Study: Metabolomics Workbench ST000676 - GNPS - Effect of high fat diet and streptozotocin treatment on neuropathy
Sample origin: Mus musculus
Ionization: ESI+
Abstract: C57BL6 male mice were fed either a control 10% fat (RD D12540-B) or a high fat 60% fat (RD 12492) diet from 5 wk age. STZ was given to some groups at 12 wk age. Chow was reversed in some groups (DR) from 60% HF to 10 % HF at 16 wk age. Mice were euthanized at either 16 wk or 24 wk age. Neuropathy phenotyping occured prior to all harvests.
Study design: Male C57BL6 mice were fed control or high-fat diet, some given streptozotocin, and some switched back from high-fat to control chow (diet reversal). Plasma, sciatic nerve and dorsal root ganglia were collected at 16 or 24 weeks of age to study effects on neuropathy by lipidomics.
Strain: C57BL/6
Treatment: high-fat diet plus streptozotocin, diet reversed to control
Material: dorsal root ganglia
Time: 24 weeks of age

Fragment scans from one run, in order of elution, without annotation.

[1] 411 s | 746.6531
184.0727 / 201 | 185.0759 / 32 | 566.5482 / 52 | 584.5562 / 84 | 603.5349 / 86 | 604.5381 / 142 | 605.5411 / 1000

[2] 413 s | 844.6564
184.0728 / 109 | 659.5959 / 309 | 703.5656 / 179 | 786.6016 / 1000

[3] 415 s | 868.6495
184.0730 / 110 | 624.6202 / 30 | 625.6357 / 26 | 626.6331 / 76 | 683.5965 / 785 | 727.5591 / 27 | 788.7057 / 24 | 810.6019 / 1000

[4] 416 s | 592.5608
250.2577 / 26 | 262.2527 / 491 | 264.2610 / 33 | 280.2641 / 74 | 544.5349 / 27 | 556.5459 / 87 | 574.5594 / 1000 | 592.5637 / 689

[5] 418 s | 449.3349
58.0685 / 133 | 59.0632 / 1000

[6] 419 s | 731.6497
184.0730 / 118 | 284.2940 / 66 | 285.2974 / 57 | 533.5496 / 31 | 550.5544 / 154 | 551.5594 / 672 | 568.5672 / 216 | 569.5707 / 1000 | 713.6100 / 27

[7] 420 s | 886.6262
184.0716 / 105 | 264.2690 / 11 | 626.6248 / 7 | 659.5969 / 16 | 701.5596 / 18 | 744.5768 / 23 | 760.5803 / 11 | 786.5959 / 15 | 804.0895 / 6 | 806.6846 / 229 | 822.6585 / 6 | 886.6308 / 1000

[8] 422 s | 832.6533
184.0735 / 132 | 774.6021 / 1000 | 832.6479 / 345

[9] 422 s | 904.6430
184.0705 / 23 | 264.2639 / 76 | 278.2799 / 31 | 282.2810 / 20 | 604.5470 / 26 | 626.6271 / 89 | 627.5167 / 33 | 644.6302 / 177 | 661.6071 / 27 | 662.6923 / 27 | 760.5743 / 50 | 775.6156 / 74 | 786.5989 / 67 | 806.6879 / 1000 | 824.6895 / 258 | 844.6028 / 31 | 846.6201 / 23 | 886.6887 / 24 | 887.6691 / 47 | 904.6487 / 405

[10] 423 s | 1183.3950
190.0837 / 28 | 289.1508 / 103 | 402.2378 / 28 | 588.3115 / 39 | 614.3303 / 61 | 713.4034 / 50 | 831.0411 / 46 | 887.5780 / 64 | 915.4976 / 28 | 937.1028 / 123 | 993.6501 / 94 | 994.1401 / 34 | 1014.5507 / 36 | 1050.1958 / 116 | 1050.6997 / 59 | 1087.3417 / 78 | 1087.6676 / 74 | 1120.3607 / 336 | 1120.6975 / 411 | 1123.7333 / 60 | 1124.2274 / 39 | 1139.3788 / 44 | 1139.7047 / 53 | 1173.2594 / 128 | 1173.7668 / 84 | 1177.7117 / 132 | 1178.0441 / 96 | 1183.3844 / 1000

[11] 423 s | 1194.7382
289.1499 / 60 | 588.3121 / 20 | 614.3411 / 36 | 937.1177 / 46 | 937.6260 / 25 | 1014.5361 / 22 | 1014.5783 / 22 | 1050.1930 / 65 | 1050.6926 / 33 | 1087.3411 / 38 | 1087.6744 / 62 | 1120.3663 / 193 | 1120.6973 / 322 | 1123.7233 / 23 | 1124.2185 / 24 | 1139.7096 / 23 | 1173.2651 / 72 | 1173.7563 / 34 | 1177.7223 / 62 | 1178.0359 / 43 | 1178.0621 / 35 | 1183.3861 / 540 | 1183.7224 / 1000 | 1184.0564 / 62 | 1189.0614 / 61 | 1189.3943 / 89 | 1194.7249 / 24

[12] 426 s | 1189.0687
289.1477 / 83 | 402.2437 / 32 | 614.3354 / 46 | 902.4484 / 29 | 937.1067 / 95 | 993.6420 / 29 | 993.6730 / 37 | 1050.1616 / 38 | 1050.2078 / 56 | 1050.6915 / 38 | 1087.3154 / 45 | 1087.3613 / 75 | 1087.6581 / 65 | 1120.3391 / 79 | 1120.3707 / 148 | 1120.6958 / 229 | 1120.7345 / 75 | 1123.7390 / 49 | 1124.2205 / 52 | 1124.2517 / 61 | 1139.6919 / 31 | 1139.7239 / 29 | 1173.2529 / 62 | 1173.7632 / 43 | 1178.0341 / 44 | 1183.3953 / 729 | 1183.7231 / 1000 | 1184.0632 / 112

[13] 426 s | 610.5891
59.0630 / 156 | 252.2695 / 20 | 264.2672 / 98 | 282.2789 / 14 | 312.2592 / 10 | 328.3265 / 6 | 337.2674 / 7 | 338.2761 / 13 | 339.2796 / 7 | 534.5246 / 32 | 562.5647 / 16 | 574.5573 / 61 | 575.4911 / 32 | 592.5652 / 196 | 593.5146 / 9 | 608.6248 / 7 | 610.5875 / 1000

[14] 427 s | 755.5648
252.2682 / 57 | 253.2713 / 42 | 264.2679 / 417 | 265.2707 / 301 | 282.2774 / 29 | 328.3220 / 23 | 329.3218 / 28 | 365.2623 / 36 | 366.2639 / 24 | 389.3060 / 26 | 390.3051 / 72 | 391.3076 / 62 | 392.3178 / 38 | 562.5495 / 22 | 563.5562 / 124 | 574.5535 / 168 | 575.5586 / 1000 | 577.5735 / 173 | 592.5585 / 55 | 593.5708 / 335 | 614.5558 / 150 | 737.6066 / 28

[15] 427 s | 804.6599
184.0723 / 138 | 619.5656 / 69 | 703.5424 / 54 | 744.4778 / 22 | 746.6050 / 1000 | 804.6547 / 234

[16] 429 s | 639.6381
88.1125 / 180 | 264.2771 / 26 | 283.2596 / 56 | 284.2663 / 67 | 284.2778 / 11 | 311.3028 / 79 | 312.2931 / 30 | 312.3159 / 17 | 510.2878 / 43 | 524.4639 / 22 | 534.5153 / 104 | 534.5293 / 30 | 552.5143 / 15 | 552.5318 / 30 | 621.6401 / 80 | 622.4005 / 8 | 622.4182 / 16 | 639.6287 / 1000

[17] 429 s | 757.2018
184.0656 / 113 | 252.2694 / 69 | 264.2691 / 342 | 265.2706 / 538 | 266.2780 / 256 | 267.2845 / 55 | 283.2829 / 99 | 306.2926 / 55 | 329.3264 / 74 | 563.5793 / 129 | 564.5661 / 150 | 565.5465 / 64 | 574.5613 / 183 | 575.5583 / 470 | 576.5637 / 1000 | 577.5692 / 784 | 578.5757 / 158 | 578.6058 / 65 | 579.5713 / 65 | 588.5141 / 55 | 588.5542 / 201 | 593.5728 / 178 | 594.5695 / 350 | 594.5938 / 175 | 595.5846 / 235 | 615.5646 / 73 | 616.5383 / 79 | 616.5629 / 131

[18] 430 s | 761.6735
125.0012 / 28 | 184.0735 / 1000 | 185.0764 / 299 | 186.0775 / 100 | 743.6324 / 53 | 759.2233 / 21

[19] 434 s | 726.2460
245.2314 / 25 | 303.2628 / 226 | 306.2664 / 28 | 307.2207 / 28 | 337.2639 / 447 | 339.2845 / 1000 | 339.2993 / 866 | 363.2969 / 216 | 388.2644 / 958 | 390.2711 / 331 | 390.2969 / 128 | 462.2892 / 70 | 585.5131 / 379 | 585.5492 / 157 | 587.5319 / 79 | 683.4840 / 593 | 708.5303 / 129

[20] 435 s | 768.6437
184.0729 / 56 | 262.2514 / 124 | 341.3001 / 69 | 341.3212 / 26 | 570.5656 / 66 | 579.5259 / 48 | 588.5688 / 216 | 606.5928 / 34 | 613.5568 / 22 | 627.5365 / 1000 | 709.5385 / 23 | 750.6229 / 526

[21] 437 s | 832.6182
184.0736 / 35 | 647.5975 / 1000 | 670.6711 / 26 | 814.6600 / 50

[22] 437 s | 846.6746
184.0736 / 102 | 661.6061 / 22 | 788.6169 / 1000 | 846.6653 / 262

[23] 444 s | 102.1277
58.0664 / 21 | 60.0477 / 565 | 60.0832 / 140 | 84.0829 / 29 | 102.1299 / 1000

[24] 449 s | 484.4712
71.0509 / 71 | 89.0636 / 9 | 113.0961 / 62 | 338.3671 / 27 | 338.3799 / 41 | 354.3839 / 12 | 372.3553 / 12 | 396.4196 / 67 | 424.4153 / 60 | 466.4634 / 175 | 466.4959 / 52 | 467.4317 / 42 | 484.4730 / 1000

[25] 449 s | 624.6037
59.0628 / 41 | 238.2665 / 17 | 250.2469 / 75 | 252.2702 / 60 | 264.2704 / 183 | 282.2834 / 21 | 327.2471 / 31 | 353.2756 / 32 | 381.3051 / 27 | 407.3312 / 34 | 495.2594 / 19 | 548.5374 / 59 | 566.5538 / 20 | 576.5848 / 53 | 588.5702 / 258 | 606.5802 / 826 | 607.3808 / 21 | 607.5251 / 28 | 622.5908 / 28 | 624.6049 / 1000

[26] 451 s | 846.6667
184.0733 / 24 | 661.6130 / 1000 | 788.6177 / 225

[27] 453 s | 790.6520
184.0732 / 378 | 185.0755 / 109 | 186.0781 / 51 | 262.2529 / 128 | 264.2680 / 108 | 605.5505 / 1000 | 610.5869 / 137 | 612.6104 / 26 | 628.6055 / 70

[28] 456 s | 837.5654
175.0335 / 45 | 175.1182 / 1000 | 184.0732 / 241 | 640.6010 / 67 | 652.5352 / 121 | 654.5827 / 34 | 654.6319 / 25 | 662.6113 / 62 | 663.4550 / 21 | 664.4783 / 28 | 777.4305 / 35 | 778.5831 / 30 | 778.6094 / 30 | 819.6740 / 74 | 837.5575 / 451

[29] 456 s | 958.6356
495.2653 / 20 | 551.3315 / 36 | 607.3928 / 130 | 663.4540 / 1000 | 680.4791 / 167

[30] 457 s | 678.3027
71.0856 / 48 | 291.2177 / 49 | 563.5069 / 68 | 563.5347 / 1000 | 580.5311 / 621 | 580.5524 / 345 | 607.3744 / 665 | 608.3982 / 282 | 643.5567 / 291 | 661.4579 / 442 | 663.4425 / 427 | 663.4568 / 258 | 663.4681 / 74

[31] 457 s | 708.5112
439.2050 / 24 | 495.2650 / 134 | 551.3263 / 170 | 567.5648 / 27 | 607.3876 / 262 | 663.4512 / 547 | 708.5131 / 1000

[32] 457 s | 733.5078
71.0614 / 222 | 184.0720 / 140 | 294.3153 / 50 | 296.3230 / 28 | 308.3005 / 60 | 309.3043 / 54 | 310.3013 / 34 | 339.2914 / 444 | 340.2920 / 1000 | 341.2951 / 924 | 342.2992 / 355 | 367.3249 / 28 | 368.3300 / 44 | 369.3222 / 43 | 392.2958 / 193 | 393.2953 / 448 | 394.2983 / 457 | 395.3031 / 183 | 464.2921 / 27 | 464.3049 / 29 | 468.3459 / 29 | 590.5553 / 121 | 591.5586 / 118 | 592.5667 / 524 | 715.5601 / 57 | 715.5897 / 34 | 731.2370 / 39

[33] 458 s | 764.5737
102.1285 / 158 | 184.0734 / 12 | 439.1994 / 13 | 495.2634 / 76 | 551.3283 / 104 | 579.5255 / 9 | 607.3887 / 149 | 663.4545 / 425 | 762.1196 / 10 | 764.5721 / 1000

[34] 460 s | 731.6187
135.1175 / 24 | 265.2537 / 36 | 266.2571 / 27 | 294.3168 / 68 | 295.3202 / 61 | 307.3012 / 78 | 308.3032 / 95 | 339.2902 / 995 | 340.2942 / 1000 | 392.2937 / 775 | 393.2975 / 770 | 462.2997 / 99 | 463.3032 / 125 | 466.3297 / 28 | 467.3348 / 36 | 572.5477 / 29 | 589.5562 / 75 | 590.5602 / 764 | 713.5696 / 129 | 729.2422 / 40

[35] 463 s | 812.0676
184.0734 / 423 | 264.2668 / 167 | 265.2711 / 67 | 266.2790 / 54 | 283.2859 / 32 | 285.2939 / 38 | 590.5801 / 81 | 602.5859 / 196 | 604.6028 / 69 | 620.5992 / 159 | 628.6105 / 40 | 629.6073 / 34 | 629.6321 / 45 | 630.6154 / 261 | 631.6177 / 883 | 632.6030 / 34 | 632.6404 / 58 | 648.6245 / 191 | 649.6359 / 1000 | 650.6078 / 28 | 650.6357 / 42 | 751.5732 / 43 | 752.5785 / 64 | 782.6409 / 58 | 782.6691 / 94 | 793.7156 / 25 | 794.6415 / 130 | 794.6796 / 50

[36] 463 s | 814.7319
86.0981 / 29 | 125.0004 / 83 | 184.0733 / 1000 | 185.0758 / 407 | 796.6785 / 243 | 812.0866 / 108

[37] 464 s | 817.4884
184.0733 / 107 | 185.0763 / 37 | 186.0788 / 31 | 264.2697 / 97 | 590.5900 / 58 | 602.5864 / 340 | 604.6047 / 36 | 620.5975 / 384 | 638.6081 / 33 | 730.5704 / 25 | 782.6517 / 1000 | 800.6620 / 534

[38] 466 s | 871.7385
184.0727 / 153 | 686.6130 / 30 | 813.6837 / 1000 | 871.7320 / 156

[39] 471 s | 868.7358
59.0635 / 29 | 264.2691 / 37 | 612.6082 / 36 | 630.6187 / 142 | 648.6296 / 21 | 792.6722 / 322 | 810.6849 / 92 | 865.9651 / 10 | 868.7352 / 1000

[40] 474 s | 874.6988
689.6423 / 1000 | 816.6504 / 144

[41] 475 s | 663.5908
313.2747 / 78 | 314.2793 / 58 | 316.2763 / 21 | 327.0808 / 31 | 383.1408 / 90 | 389.3055 / 41 | 390.3082 / 62 | 439.2016 / 276 | 495.2668 / 864 | 551.3277 / 851 | 607.3912 / 1000 | 628.5375 / 80 | 646.5486 / 161

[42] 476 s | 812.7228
264.2688 / 112 | 265.2722 / 105 | 266.2753 / 37 | 613.6120 / 31 | 614.6164 / 103 | 630.6189 / 50 | 631.6209 / 118 | 632.6265 / 345 | 650.6345 / 73 | 753.5956 / 32 | 793.6779 / 21 | 794.6799 / 1000

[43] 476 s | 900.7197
184.0730 / 79 | 715.6594 / 320 | 842.6647 / 1000

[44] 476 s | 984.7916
170.1400 / 17 | 175.1185 / 528 | 184.0761 / 62 | 292.9968 / 45 | 338.1193 / 23 | 574.2679 / 15 | 576.5491 / 43 | 576.5684 / 125 | 576.6017 / 23 | 594.5869 / 221 | 616.5967 / 16 | 799.7216 / 36 | 842.6636 / 18 | 864.6269 / 47 | 866.7054 / 103 | 924.6014 / 29 | 924.6253 / 125 | 924.6428 / 64 | 924.6660 / 183 | 926.6618 / 119 | 984.7836 / 1000

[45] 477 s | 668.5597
145.0944 / 22 | 227.1800 / 25 | 266.2790 / 33 | 311.2944 / 25 | 385.2745 / 995 | 632.6270 / 28 | 632.6531 / 24 | 649.6354 / 37 | 650.6311 / 439 | 650.6579 / 250 | 651.5313 / 198 | 668.5543 / 1000

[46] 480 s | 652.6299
59.0632 / 27 | 252.2709 / 57 | 264.2682 / 243 | 282.2856 / 30 | 355.2870 / 25 | 379.2917 / 25 | 381.3014 / 72 | 407.3195 / 22 | 547.4749 / 71 | 575.5113 / 24 | 604.6055 / 53 | 616.6027 / 200 | 634.6171 / 1000 | 652.6379 / 775

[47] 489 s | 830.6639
184.0724 / 171 | 264.2677 / 56 | 265.2705 / 53 | 266.2744 / 18 | 619.6171 / 18 | 620.6230 / 40 | 630.6165 / 38 | 631.6208 / 74 | 632.6243 / 219 | 633.6289 / 16 | 634.6382 / 27 | 648.6277 / 37 | 649.6315 / 85 | 650.6362 / 313 | 668.6533 / 174 | 811.6860 / 25 | 812.6877 / 735 | 830.6707 / 1000

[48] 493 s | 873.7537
184.0724 / 151 | 688.6339 / 42 | 810.6762 / 23 | 815.7006 / 1000 | 873.7540 / 172

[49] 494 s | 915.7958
88.1135 / 41 | 184.0723 / 34 | 264.2731 / 17 | 354.4124 / 9 | 630.6228 / 50 | 632.6141 / 17 | 648.6316 / 76 | 666.6393 / 8 | 796.5766 / 6 | 810.6808 / 245 | 810.7503 / 15 | 815.6861 / 21 | 815.7075 / 56 | 828.6832 / 47 | 828.7139 / 17 | 830.6682 / 8 | 856.6284 / 8 | 856.6974 / 20 | 857.6821 / 231 | 912.8876 / 8 | 915.7908 / 1000

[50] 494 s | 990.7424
184.0731 / 142 | 264.2701 / 120 | 354.4097 / 50 | 355.4205 / 30 | 424.4884 / 70 | 425.4848 / 38 | 618.6299 / 23 | 630.6199 / 367 | 648.6353 / 492 | 666.6216 / 68 | 810.6821 / 558 | 815.6966 / 128 | 815.7256 / 49 | 816.7047 / 1000 | 817.7109 / 31 | 828.6681 / 30 | 828.6888 / 75 | 828.7253 / 23 | 972.7371 / 854 | 990.7376 / 425

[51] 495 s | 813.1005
184.0731 / 39 | 252.2686 / 35 | 264.2691 / 412 | 265.2725 / 101 | 266.2771 / 38 | 282.2787 / 39 | 368.3928 / 21 | 602.6184 / 20 | 614.6224 / 138 | 616.6479 / 30 | 630.6151 / 42 | 631.6257 / 59 | 632.6315 / 793 | 633.6423 / 55 | 649.6271 / 21 | 650.6410 / 270 | 651.6450 / 27 | 794.6879 / 1000 | 795.6905 / 141
